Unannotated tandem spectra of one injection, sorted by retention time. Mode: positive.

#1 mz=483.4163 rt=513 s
85.103 2
102.065 2
171.142 3
184.205 11
198.859 2
210.185 4
228.191 3
237.187 6
256.228 8
299.218 2
329.172 7
403.349 2
422.407 2
423.389 4
424.298 2
425.350 3
441.301 2
442.303 2
465.401 5
481.326 3
481.353 4
483.414 100

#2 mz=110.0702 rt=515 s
91.437 20
110.069 100

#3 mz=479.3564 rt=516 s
85.099 6
124.087 5
165.071 5
167.137 5
183.083 5
206.113 5
207.121 5
221.135 30
222.142 17
237.203 6
239.146 12
249.114 5
249.267 5
293.159 12
307.198 5
312.164 5
349.289 4
437.332 8
476.392 8
477.307 6
477.339 7
479.354 100

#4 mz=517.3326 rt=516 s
97.100 10
208.147 6
244.138 5
282.138 5
289.183 8
315.899 6
319.267 5
325.078 5
342.229 6
346.172 5
352.115 5
370.256 6
441.309 6
442.194 6
446.397 5
458.289 5
479.376 6
501.344 5
515.337 12
515.443 14
515.483 5
517.335 100

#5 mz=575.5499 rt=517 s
121.100 4
123.116 8
151.147 4
175.135 4
345.160 8
401.221 5
434.401 4
436.404 5
437.425 4
457.294 4
500.454 8
502.461 20
503.477 6
513.350 13
514.354 5
535.331 8
535.356 7
536.340 8
557.471 4
573.120 5
573.537 48
575.552 100

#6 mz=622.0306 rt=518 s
164.082 9
249.988 9
290.945 8
311.963 8
343.073 27
393.972 10
399.137 17
400.138 11
455.197 18
456.199 16
511.251 8
511.273 11
512.267 12
565.453 8
567.323 27
581.389 15
582.395 8
619.106 12
619.423 9
620.112 13
620.455 10
622.030 100

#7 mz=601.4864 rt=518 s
164.985 100
175.141 66
179.003 60
180.008 42
197.004 35
219.100 59
220.032 36
229.004 37
256.037 37
257.208 43
271.081 39
299.074 41
358.068 94
407.299 48
427.323 37
486.280 42
535.447 36
536.431 40
541.399 64
599.418 88
599.453 37
599.769 46

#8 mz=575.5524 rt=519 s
123.117 11
251.053 6
289.187 6
291.073 5
307.102 6
363.174 9
403.205 11
456.456 3
457.290 7
475.296 13
500.441 10
501.440 6
502.466 8
503.459 6
504.465 3
515.337 7
516.342 5
517.336 5
518.360 4
573.484 8
573.535 21
575.547 100

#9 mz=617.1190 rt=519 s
80.948 5
94.066 5
101.071 17
109.078 5
117.090 6
209.038 5
215.141 7
227.035 5
266.019 4
269.003 5
283.043 6
297.078 5
299.066 10
302.079 4
304.065 4
307.101 5
307.306 5
364.173 5
429.272 4
614.588 8
615.608 5
617.118 100

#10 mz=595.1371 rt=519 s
117.091 14
223.063 50
225.039 20
265.020 12
266.990 14
267.998 24
281.050 57
282.057 26
283.040 12
291.201 9
297.080 60
298.080 28
299.060 100
300.057 28
300.110 11
301.057 23
322.071 12
355.073 87
356.068 31
357.062 22
371.101 39
593.434 9

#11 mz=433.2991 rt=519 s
96.922 22
109.098 21
110.106 22
149.023 20
153.136 20
177.159 20
179.001 80
194.989 24
205.185 27
229.002 24
232.989 20
235.240 20
249.072 20
281.108 27
348.918 27
375.336 21
415.159 26
415.393 38
431.181 60
431.346 35
431.381 28
433.293 100

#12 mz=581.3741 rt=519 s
148.086 8
165.060 5
165.117 5
175.019 7
205.045 5
250.132 7
252.047 6
309.217 6
379.210 5
394.192 6
420.254 7
485.446 6
497.280 11
534.333 8
539.323 48
539.393 9
578.409 5
578.429 5
579.356 9
579.405 7
579.571 6
581.372 100

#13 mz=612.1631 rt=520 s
101.072 14
223.064 43
224.065 13
225.042 24
227.033 9
265.018 18
268.001 9
281.051 40
282.079 11
297.084 48
298.090 14
299.059 62
300.062 30
300.114 12
301.057 13
355.072 100
357.065 15
371.097 13
372.108 13
373.084 26
380.254 11
596.134 10

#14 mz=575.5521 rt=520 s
120.994 2
123.095 3
123.115 13
195.144 2
363.166 14
373.720 3
403.206 2
419.238 4
420.245 3
436.416 5
474.495 2
475.296 3
501.448 6
502.462 16
503.463 8
517.341 14
537.316 2
539.446 4
563.073 8
573.482 2
573.531 25
575.550 100

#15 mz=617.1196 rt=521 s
100.110 9
113.059 8
117.092 6
210.025 7
213.008 9
223.062 8
233.178 8
244.044 7
259.168 7
261.264 7
300.049 7
365.202 8
386.956 8
427.300 7
460.381 7
476.298 6
536.437 7
581.709 8
614.419 8
615.438 10
615.575 15
617.118 100

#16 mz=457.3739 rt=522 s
85.102 30
97.104 62
99.119 34
111.114 66
111.133 41
112.117 32
121.099 28
156.094 31
167.178 27
170.074 37
189.171 30
252.209 32
331.212 31
339.418 30
347.086 31
381.328 32
403.224 47
415.218 28
422.434 26
440.316 32
455.336 100
455.384 74

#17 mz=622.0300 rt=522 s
101.069 9
117.090 8
157.129 11
228.913 9
229.930 9
239.109 8
289.940 11
310.310 9
313.212 9
353.956 9
371.959 10
383.296 10
540.010 10
546.333 8
552.373 8
578.051 7
605.413 8
619.117 9
619.364 9
619.441 8
619.761 12
622.032 100

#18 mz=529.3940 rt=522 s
105.000 21
106.004 24
111.107 20
149.131 22
157.032 43
167.178 33
175.151 23
181.153 19
195.069 22
203.067 22
229.177 21
241.225 20
251.159 28
325.180 25
330.181 19
343.199 20
398.273 20
511.444 19
526.468 29
526.529 21
527.376 19
529.389 100

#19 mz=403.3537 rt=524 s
95.089 24
96.088 24
97.099 34
137.138 45
163.153 29
193.199 27
203.175 30
205.193 46
219.205 23
234.227 23
245.139 29
257.228 26
263.269 25
313.280 31
317.324 24
318.089 29
343.328 46
367.331 23
386.348 23
387.398 30
401.336 31
403.353 100

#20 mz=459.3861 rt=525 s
105.003 27
135.124 20
139.144 12
163.140 13
169.197 17
191.107 13
218.091 16
221.158 16
241.220 23
273.186 17
291.193 24
292.292 13
294.134 12
333.268 12
403.435 13
416.276 13
435.965 11
439.320 13
443.453 11
444.392 12
457.347 36
459.383 100

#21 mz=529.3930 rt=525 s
99.120 19
105.003 26
113.093 17
121.102 18
207.199 15
235.209 16
273.186 17
303.110 42
306.184 14
317.820 15
359.170 28
360.179 15
363.222 47
415.242 49
416.235 23
471.306 14
472.392 17
473.416 15
475.294 15
527.359 100
527.458 25
529.389 61

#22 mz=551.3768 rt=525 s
114.095 22
160.021 28
171.173 28
247.206 21
271.134 25
281.303 31
296.267 21
305.193 21
310.156 29
323.328 22
328.072 28
334.762 33
369.165 21
435.415 25
453.342 25
490.479 27
494.320 25
548.457 22
549.349 47
549.404 24
549.498 30
551.372 100

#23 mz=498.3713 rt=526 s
109.101 3
159.019 50
160.024 3
215.083 100
216.085 8
217.085 2
229.102 2
233.098 2
256.108 2
271.147 47
272.148 8
289.161 2
293.212 1
312.134 1
312.169 5
383.272 4
384.285 3
439.332 50
440.337 17
441.343 3
475.399 2
495.382 1

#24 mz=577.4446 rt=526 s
117.094 3
123.082 3
123.117 4
124.122 8
251.044 13
252.047 7
307.109 18
355.074 4
363.173 18
368.134 3
419.231 5
475.300 4
476.288 6
502.462 14
520.354 12
521.362 6
522.374 4
557.461 5
574.531 7
575.427 5
575.552 58
577.441 100

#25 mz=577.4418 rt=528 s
84.084 2
101.098 2
121.001 3
123.117 3
207.134 3
251.046 5
253.060 2
363.178 8
377.273 6
419.227 6
437.412 3
474.465 5
475.290 11
502.461 12
520.350 8
521.353 4
557.370 3
558.467 3
561.370 3
574.522 4
575.549 41
577.443 100

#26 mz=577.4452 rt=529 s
154.086 5
165.084 6
168.121 7
207.131 5
292.213 5
311.320 6
322.241 6
351.287 6
363.169 8
473.345 5
475.309 6
502.475 7
503.461 4
515.360 4
516.360 6
516.435 6
520.372 6
543.480 5
574.532 8
575.449 5
575.550 59
577.443 100

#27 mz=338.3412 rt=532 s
83.089 6
93.068 5
97.100 4
105.061 4
109.097 6
114.093 4
135.115 5
142.121 4
150.983 1
151.010 3
170.151 6
177.161 5
181.158 3
195.094 3
226.218 5
235.127 3
268.270 4
303.279 3
303.305 9
321.280 3
321.320 7
338.337 100

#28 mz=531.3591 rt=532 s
99.116 7
123.115 5
126.066 4
138.127 6
155.035 5
296.260 4
299.308 5
312.248 4
313.289 4
316.798 4
348.217 5
363.170 10
378.322 5
473.411 4
475.303 5
475.491 3
497.493 5
528.413 5
529.387 9
529.459 20
529.559 4
531.358 100

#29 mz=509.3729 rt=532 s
85.061 35
135.018 55
138.099 28
153.168 31
181.162 40
223.164 27
247.091 25
277.137 44
277.256 43
285.126 31
294.164 27
318.323 29
340.275 32
407.193 39
413.273 26
462.475 26
489.468 33
491.420 34
491.470 26
507.387 38
507.428 57
509.370 100

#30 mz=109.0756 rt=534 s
108.079 79
109.077 100

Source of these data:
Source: Homo sapiens
Acquired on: maXis
Material: saliva
Clinical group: healthy, caries free
Dentition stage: Mixed
Extract: methanol-water (4:1)
Method: C18 reverse phase, ESI positive, maXis
Study: Children Saliva
Accession: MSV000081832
